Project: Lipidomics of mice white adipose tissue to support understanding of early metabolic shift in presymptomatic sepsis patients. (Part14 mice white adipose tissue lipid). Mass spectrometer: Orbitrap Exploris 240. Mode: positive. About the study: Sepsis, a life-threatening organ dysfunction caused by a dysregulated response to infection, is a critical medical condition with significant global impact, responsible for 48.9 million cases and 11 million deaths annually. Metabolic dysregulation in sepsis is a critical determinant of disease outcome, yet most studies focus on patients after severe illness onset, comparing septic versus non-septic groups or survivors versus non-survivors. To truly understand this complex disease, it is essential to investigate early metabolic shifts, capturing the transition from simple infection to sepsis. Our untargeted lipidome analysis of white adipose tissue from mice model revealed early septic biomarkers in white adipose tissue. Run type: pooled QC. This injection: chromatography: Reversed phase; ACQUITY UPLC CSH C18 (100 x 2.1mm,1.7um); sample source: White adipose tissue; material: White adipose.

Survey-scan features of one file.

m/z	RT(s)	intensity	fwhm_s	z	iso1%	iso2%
910.219	437	2.6e6	7	1	85	-
969.260	437	1.3e6	11	-	-	-
818.279	438	1.4e6	13	-	-	-
770.568	438	1.1e6	16	-	-	-
815.212	438	8.8e5	7	-	-	-
906.315	439	2.7e6	9	1	77	79
892.303	439	1.2e6	17	-	-	-
940.231	439	9.0e5	11	-	-	-
909.545	439	8.0e5	7	1	66	-
1001.269	440	3.3e6	8	1	85	52
894.300	440	8.1e5	9	1	63	-
904.591	441	7.3e6	7	1	55	19
1000.267	441	3.0e6	8	-	-	-
887.564	441	1.6e6	7	1	54	18
1074.288	441	1.4e6	8	1	90	95
627.535	441	1.1e6	8	1	53	-
881.284	441	8.5e5	10	1	48	-
893.303	441	8.2e5	16	-	-	-
651.438	442	8.2e5	7	1	36	-
635.465	442	8.2e5	7	1	39	-
819.279	443	1.1e6	51	-	-	-
804.551	443	7.1e6	7	1	52	-
862.288	443	5.1e6	7	1	78	70
820.525	443	1.8e6	5	1	52	20
630.510	443	1.6e6	7	1	48	15
805.267	443	8.7e5	10	-	-	-
866.524	443	6.8e5	7	1	66	-
890.320	443	6.3e5	7	1	77	-
672.497	445	2.0e6	12	1	42	-
988.216	446	1.1e6	9	-	-	-
650.536	447	8.1e5	6	1	46	-
722.512	447	1.6e6	12	1	39	-
986.218	447	1.5e6	9	-	-	-
748.528	449	1.3e6	9	1	46	19
1064.218	449	8.6e5	24	1	67	-
582.473	449	7.7e5	7	1	44	-
984.237	449	6.8e5	8	-	-	-
554.478	450	1.1e6	7	1	32	-
740.558	450	6.2e5	10	-	-	-
815.214	451	7.8e5	11	-	-	-
